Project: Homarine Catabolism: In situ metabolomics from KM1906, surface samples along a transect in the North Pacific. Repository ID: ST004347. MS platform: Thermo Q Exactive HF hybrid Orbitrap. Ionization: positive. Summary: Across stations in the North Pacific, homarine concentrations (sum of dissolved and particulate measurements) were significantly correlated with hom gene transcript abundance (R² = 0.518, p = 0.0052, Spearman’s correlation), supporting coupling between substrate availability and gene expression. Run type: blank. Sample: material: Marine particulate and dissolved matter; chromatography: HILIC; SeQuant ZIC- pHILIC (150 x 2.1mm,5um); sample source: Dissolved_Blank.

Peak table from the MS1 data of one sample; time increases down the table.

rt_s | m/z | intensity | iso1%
396 | 139.075 | 1.6e4 | -
397 | 96.056 | 5.5e4 | -
397 | 120.056 | 4.9e4 | -
397 | 69.045 | 3.5e4 | -
397 | 123.055 | 3.3e4 | -
397 | 121.040 | 2.5e4 | -
397 | 188.128 | 2.1e4 | -
397 | 330.264 | 2.0e4 | -
397 | 262.238 | 1.9e4 | -
397 | 160.023 | 1.9e4 | -
397 | 120.081 | 1.7e4 | -
397 | 227.278 | 1.7e4 | -
397 | 523.920 | 1.6e4 | -
397 | 179.064 | 1.6e4 | -
397 | 366.373 | 1.5e4 | -
397 | 234.134 | 1.5e4 | -
397 | 97.051 | 1.5e4 | -
398 | 84.056 | 3.3e4 | -
398 | 171.102 | 2.0e4 | -
398 | 137.046 | 1.6e4 | -
399 | 154.050 | 2.9e4 | -
399 | 468.973 | 2.7e4 | -
399 | 84.081 | 2.3e4 | -
399 | 428.276 | 1.6e4 | -
399 | 438.379 | 1.6e4 | -
400 | 457.069 | 3.6e4 | -
400 | 425.267 | 1.9e4 | -
400 | 217.061 | 1.8e4 | -
400 | 228.123 | 1.7e4 | -
400 | 114.066 | 1.5e4 | -
401 | 230.248 | 6.3e4 | -
401 | 132.121 | 2.2e4 | -
401 | 136.076 | 2.0e4 | -
401 | 356.280 | 2.0e4 | -
401 | 138.091 | 1.7e4 | -
401 | 108.045 | 1.7e4 | -
401 | 261.143 | 1.6e4 | -
401 | 145.097 | 1.5e4 | -
402 | 269.057 | 4.9e4 | -
402 | 113.071 | 2.3e4 | -
402 | 128.144 | 2.0e4 | -
402 | 150.128 | 2.0e4 | -
403 | 199.127 | 3.0e4 | -
403 | 285.973 | 2.6e4 | -
403 | 226.211 | 2.6e4 | -
404 | 227.212 | 1.5e4 | -
405 | 114.055 | 2.1e4 | -
405 | 316.285 | 1.9e4 | -
405 | 89.060 | 1.7e4 | -
405 | 367.332 | 1.4e4 | -
406 | 140.054 | 2.1e4 | -
406 | 165.139 | 1.9e4 | -
406 | 157.170 | 1.8e4 | -
406 | 169.086 | 1.7e4 | -
406 | 120.081 | 1.5e4 | -
406 | 168.123 | 1.4e4 | -
407 | 126.091 | 2.2e4 | -
407 | 110.060 | 2.0e4 | -
407 | 130.123 | 1.5e4 | -
407 | 288.113 | 1.5e4 | -
408 | 162.113 | 3.8e4 | -
408 | 252.159 | 1.8e4 | -
408 | 84.045 | 1.4e4 | -
409 | 127.112 | 1.9e4 | -
409 | 202.217 | 1.8e4 | -
409 | 196.081 | 1.5e4 | -
409 | 302.305 | 1.5e4 | -
409 | 68.050 | 1.9e4 | -
409 | 438.379 | 1.8e4 | -
409 | 240.918 | 1.5e4 | -
410 | 144.102 | 1.7e4 | -
410 | 136.076 | 1.6e4 | -
410 | 136.112 | 1.5e4 | -
411 | 126.066 | 3.0e4 | -
411 | 330.264 | 2.3e4 | -
411 | 152.071 | 2.2e4 | -
411 | 230.065 | 1.7e4 | -
411 | 318.300 | 1.5e4 | -
412 | 126.128 | 2.2e4 | -
412 | 188.948 | 1.6e4 | -
412 | 183.102 | 1.5e4 | -
413 | 172.097 | 3.7e4 | -
414 | 482.405 | 2.2e4 | -
414 | 154.086 | 2.2e4 | -
415 | 275.175 | 1.6e4 | -
415 | 139.075 | 1.5e4 | -
417 | 76.076 | 2.5e4 | -
418 | 155.089 | 4.5e4 | -
418 | 216.123 | 1.9e4 | -
418 | 401.887 | 1.8e4 | -
418 | 88.096 | 1.5e4 | -
419 | 226.107 | 2.0e4 | -
419 | 128.071 | 1.9e4 | -
419 | 168.158 | 1.5e4 | -
420 | 71.050 | 2.0e4 | -
420 | 100.040 | 1.9e4 | -
421 | 153.077 | 1.7e4 | -
421 | 192.138 | 1.6e4 | -
421 | 158.097 | 1.6e4 | -
421 | 195.040 | 1.6e4 | -
421 | 164.067 | 1.5e4 | -
421 | 116.052 | 8.9e4 | -
421 | 142.080 | 7.5e4 | -
421 | 171.102 | 2.2e4 | -
421 | 182.048 | 1.6e4 | -
422 | 170.154 | 1.6e4 | -
423 | 98.091 | 2.5e4 | -
423 | 117.066 | 2.1e4 | -
424 | 233.089 | 7.4e4 | -
424 | 122.035 | 1.8e4 | -
424 | 322.910 | 1.7e4 | -
424 | 80.949 | 1.7e4 | -
424 | 222.950 | 1.5e4 | -
424 | 96.033 | 1.5e4 | -
425 | 71.069 | 2.3e4 | -
425 | 142.004 | 2.2e4 | -
425 | 394.353 | 2.0e4 | -
426 | 133.134 | 5.1e4 | -
426 | 239.128 | 2.6e4 | -
426 | 170.118 | 2.4e4 | -
426 | 129.139 | 2.1e4 | -
426 | 168.946 | 2.0e4 | -
426 | 149.117 | 1.6e4 | -
426 | 388.211 | 1.5e4 | -
426 | 475.893 | 1.5e4 | -
427 | 211.108 | 6.0e4 | -
427 | 222.112 | 2.9e4 | -
427 | 183.169 | 2.3e4 | -
427 | 63.064 | 2.3e4 | -
427 | 141.983 | 2.1e4 | -
427 | 116.045 | 1.9e4 | -
427 | 211.097 | 1.7e4 | -
427 | 425.267 | 1.6e4 | -
428 | 251.223 | 2.3e4 | -
428 | 96.056 | 2.0e4 | -
428 | 157.097 | 1.9e4 | -
428 | 179.064 | 1.8e4 | -
428 | 144.077 | 1.6e4 | -
429 | 335.978 | 4.4e4 | -
429 | 98.091 | 3.1e4 | -
429 | 248.164 | 2.6e4 | -
429 | 111.081 | 2.2e4 | -
429 | 313.176 | 2.1e4 | -
429 | 180.102 | 2.0e4 | -
429 | 240.918 | 1.8e4 | -
429 | 319.055 | 1.7e4 | -
430 | 136.021 | 7.7e4 | -
430 | 95.019 | 2.1e4 | -
430 | 401.887 | 2.1e4 | -
431 | 191.164 | 2.9e4 | -
431 | 371.327 | 2.0e4 | -
432 | 208.181 | 3.1e4 | -
433 | 189.066 | 4.6e4 | -
433 | 148.097 | 4.1e4 | -
433 | 195.088 | 3.7e4 | -
433 | 170.154 | 3.5e4 | -
433 | 137.107 | 2.5e4 | -
433 | 200.968 | 1.9e4 | -
434 | 469.938 | 3.9e4 | -
434 | 156.991 | 2.5e4 | -
434 | 69.045 | 2.4e4 | -
435 | 150.965 | 3.2e4 | -
436 | 399.891 | 4.9e4 | -
436 | 101.071 | 4.3e4 | -
436 | 97.017 | 3.5e4 | -
436 | 140.082 | 2.9e4 | -
436 | 445.165 | 2.5e4 | -
437 | 186.953 | 5.0e4 | -
437 | 189.087 | 3.4e4 | -
438 | 115.948 | 5.0e4 | -
438 | 60.058 | 4.2e4 | -
438 | 93.045 | 3.1e4 | -
439 | 261.121 | 8.2e4 | -
439 | 193.095 | 4.8e4 | -
439 | 109.102 | 3.4e4 | -
439 | 199.054 | 2.4e4 | -
440 | 96.045 | 7.5e4 | -
440 | 256.165 | 3.7e4 | -
440 | 185.103 | 3.7e4 | -
440 | 91.051 | 3.7e4 | -
440 | 169.122 | 3.2e4 | -
440 | 123.929 | 2.7e4 | -
440 | 126.074 | 2.3e4 | -
441 | 223.977 | 6.7e4 | -
441 | 206.140 | 4.3e4 | -
441 | 69.045 | 3.7e4 | -
441 | 129.102 | 2.2e4 | -
442 | 193.002 | 4.5e4 | -
442 | 227.272 | 4.5e4 | -
442 | 355.368 | 4.2e4 | -
442 | 294.076 | 3.4e4 | -
442 | 128.107 | 2.9e4 | -
442 | 126.066 | 2.7e4 | -
443 | 141.139 | 7.2e4 | -
443 | 136.994 | 6.1e4 | -
443 | 180.381 | 5.8e4 | -
443 | 181.646 | 5.1e4 | -
443 | 239.065 | 4.8e4 | -
443 | 227.275 | 4.7e4 | -
443 | 90.916 | 4.6e4 | -
443 | 156.150 | 4.0e4 | -
443 | 234.185 | 3.7e4 | -
443 | 118.154 | 3.6e4 | -
443 | 124.039 | 2.7e4 | -
443 | 219.049 | 7.1e4 | -
443 | 96.056 | 5.3e4 | -
443 | 107.061 | 4.5e4 | -
443 | 382.877 | 3.2e4 | -
443 | 106.053 | 2.7e4 | -
443 | 213.094 | 2.4e4 | -
444 | 103.087 | 5.5e4 | -
444 | 171.138 | 5.0e4 | -
444 | 147.080 | 3.7e4 | -
444 | 98.060 | 3.2e4 | -
445 | 118.420 | 3.8e4 | -
445 | 104.968 | 3.3e4 | -
446 | 73.077 | 7.2e4 | -
446 | 169.072 | 5.1e4 | -
446 | 105.045 | 5.1e4 | -
446 | 354.099 | 4.8e4 | -
446 | 97.017 | 4.2e4 | -
446 | 212.212 | 4.1e4 | -
446 | 172.152 | 3.9e4 | -
446 | 222.149 | 3.6e4 | -
446 | 436.342 | 3.6e4 | -
446 | 84.057 | 3.4e4 | -
446 | 186.185 | 2.5e4 | -
447 | 242.125 | 7.0e4 | -
447 | 144.927 | 4.0e4 | -
447 | 265.177 | 3.3e4 | -
448 | 354.051 | 7.3e4 | -
448 | 117.754 | 5.3e4 | -
448 | 315.301 | 3.9e4 | -
448 | 77.039 | 3.4e4 | -
449 | 60.045 | 7.3e4 | -
449 | 133.099 | 5.2e4 | -
449 | 285.200 | 3.4e4 | -
449 | 167.107 | 3.0e4 | -
449 | 159.030 | 2.5e4 | -
450 | 384.403 | 4.0e4 | -
450 | 172.097 | 3.7e4 | -
450 | 133.105 | 2.3e4 | -
450 | 117.756 | 2.1e4 | -
451 | 123.103 | 5.4e4 | -
451 | 191.139 | 4.2e4 | -
451 | 88.051 | 3.5e4 | -
451 | 242.223 | 3.3e4 | -
451 | 80.949 | 2.9e4 | -
451 | 158.081 | 2.6e4 | -
451 | 154.086 | 2.5e4 | -
451 | 209.013 | 2.2e4 | -
451 | 112.112 | 2.0e4 | -
452 | 329.280 | 5.0e4 | -
452 | 382.130 | 4.1e4 | -
452 | 84.081 | 1.8e4 | -
453 | 168.946 | 2.8e4 | -
453 | 155.118 | 2.7e4 | -
453 | 73.085 | 2.3e4 | -
453 | 71.069 | 2.2e4 | -
454 | 290.269 | 6.4e4 | -
454 | 142.080 | 3.5e4 | -
454 | 185.165 | 2.9e4 | -
454 | 158.137 | 2.7e4 | -
454 | 118.181 | 1.9e4 | -
454 | 148.112 | 3.9e4 | -
454 | 445.165 | 3.6e4 | -
454 | 138.066 | 3.5e4 | -
454 | 256.059 | 2.9e4 | -
454 | 71.050 | 2.7e4 | -
454 | 313.176 | 2.6e4 | -
454 | 199.054 | 2.2e4 | -
454 | 126.092 | 1.9e4 | -
455 | 186.112 | 2.2e4 | -
455 | 249.185 | 2.2e4 | -
456 | 356.280 | 3.0e4 | -
456 | 125.082 | 2.4e4 | -
456 | 114.067 | 1.9e4 | -
456 | 139.112 | 1.9e4 | -
456 | 140.082 | 1.5e4 | -
457 | 111.044 | 7.5e4 | -
457 | 239.064 | 2.7e4 | -
457 | 193.134 | 2.5e4 | -
457 | 89.060 | 2.1e4 | -
457 | 208.133 | 2.0e4 | -
457 | 116.053 | 1.6e4 | -
459 | 183.149 | 1.9e4 | -
459 | 318.028 | 1.6e4 | -
460 | 166.107 | 4.6e4 | -
460 | 157.170 | 2.3e4 | -
461 | 332.186 | 2.2e4 | -
461 | 342.107 | 2.1e4 | -
461 | 102.067 | 1.8e4 | -
461 | 243.207 | 1.7e4 | -
461 | 158.097 | 1.6e4 | -
461 | 136.112 | 1.6e4 | -
461 | 131.162 | 1.5e4 | -
462 | 135.055 | 4.3e4 | -
462 | 71.050 | 2.0e4 | -
462 | 183.102 | 1.7e4 | -
462 | 110.060 | 1.6e4 | -
462 | 183.169 | 1.6e4 | -
463 | 112.040 | 6.8e4 | -
463 | 186.196 | 2.2e4 | -
463 | 168.063 | 2.1e4 | -
463 | 289.249 | 1.6e4 | -
463 | 109.065 | 1.6e4 | -
463 | 122.071 | 1.5e4 | -
464 | 384.359 | 2.5e4 | -
464 | 185.117 | 2.4e4 | -
464 | 188.032 | 2.1e4 | -
464 | 73.040 | 1.6e4 | -
464 | 93.070 | 1.5e4 | -
465 | 200.968 | 2.5e4 | -
465 | 209.119 | 2.2e4 | -
465 | 143.107 | 2.1e4 | -
465 | 100.051 | 2.1e4 | -
465 | 343.154 | 1.6e4 | -
465 | 416.373 | 1.6e4 | -
465 | 154.086 | 1.6e4 | -
465 | 93.138 | 1.4e4 | -
466 | 170.154 | 1.7e4 | -
467 | 211.108 | 3.0e4 | -
467 | 378.862 | 2.0e4 | -
467 | 117.111 | 1.7e4 | -
468 | 226.211 | 1.6e4 | -
468 | 144.077 | 1.4e4 | -
469 | 126.053 | 1.6e4 | -
470 | 139.143 | 4.9e4 | -
470 | 216.066 | 4.7e4 | -
470 | 141.034 | 3.9e4 | -
470 | 212.033 | 3.5e4 | -
470 | 230.098 | 2.8e4 | -
470 | 295.058 | 2.1e4 | -
470 | 189.148 | 1.5e4 | -
471 | 162.110 | 2.7e4 | -
471 | 137.028 | 2.2e4 | -
471 | 166.975 | 1.9e4 | -
471 | 357.880 | 1.7e4 | -
471 | 202.964 | 1.7e4 | -
471 | 164.107 | 1.5e4 | -
471 | 334.310 | 1.4e4 | -
472 | 142.080 | 4.4e4 | -
472 | 199.127 | 2.3e4 | -
472 | 139.112 | 2.3e4 | -
472 | 98.091 | 2.1e4 | -
472 | 140.082 | 2.0e4 | -
472 | 425.267 | 1.5e4 | -
473 | 67.042 | 2.8e4 | -
473 | 171.102 | 2.2e4 | -
473 | 340.348 | 2.0e4 | -
474 | 113.060 | 1.8e4 | -
474 | 180.982 | 1.5e4 | -
475 | 212.165 | 2.0e4 | -
475 | 708.512 | 2.0e4 | -
475 | 355.934 | 1.6e4 | -
476 | 252.080 | 2.0e4 | -
477 | 174.994 | 1.7e4 | -
478 | 279.903 | 2.1e4 | -
478 | 105.070 | 2.0e4 | -
478 | 151.112 | 1.9e4 | -
478 | 121.101 | 1.6e4 | -
478 | 210.930 | 1.5e4 | -
479 | 213.160 | 2.5e4 | -
479 | 157.097 | 2.3e4 | -
479 | 200.071 | 2.2e4 | -
479 | 194.997 | 1.9e4 | -
479 | 137.057 | 1.8e4 | -
479 | 402.884 | 1.8e4 | -
479 | 259.169 | 1.7e4 | -
479 | 144.081 | 1.7e4 | -
479 | 145.170 | 1.6e4 | -
479 | 218.211 | 1.6e4 | -
480 | 128.107 | 2.2e4 | -
480 | 113.046 | 1.9e4 | -
480 | 289.248 | 1.7e4 | -
481 | 188.948 | 1.7e4 | -
481 | 130.123 | 1.7e4 | -
481 | 126.128 | 1.6e4 | -
482 | 366.373 | 1.6e4 | -
483 | 141.091 | 1.8e4 | -
483 | 153.127 | 1.6e4 | -
483 | 112.112 | 1.6e4 | -
483 | 211.169 | 1.5e4 | -
483 | 136.076 | 1.4e4 | -
483 | 144.077 | 1.6e4 | -
483 | 105.070 | 1.6e4 | -
484 | 154.050 | 3.7e4 | -
484 | 140.143 | 2.0e4 | -
484 | 198.128 | 1.8e4 | -
484 | 188.128 | 1.8e4 | -
485 | 138.055 | 8.1e4 | -
485 | 213.094 | 2.0e4 | -
485 | 145.097 | 1.7e4 | -
486 | 98.060 | 1.7e4 | -
487 | 124.100 | 5.2e4 | -
487 | 168.066 | 2.9e4 | -
487 | 191.053 | 2.4e4 | -
487 | 261.143 | 1.8e4 | -
487 | 179.064 | 1.6e4 | -
487 | 106.066 | 1.6e4 | -
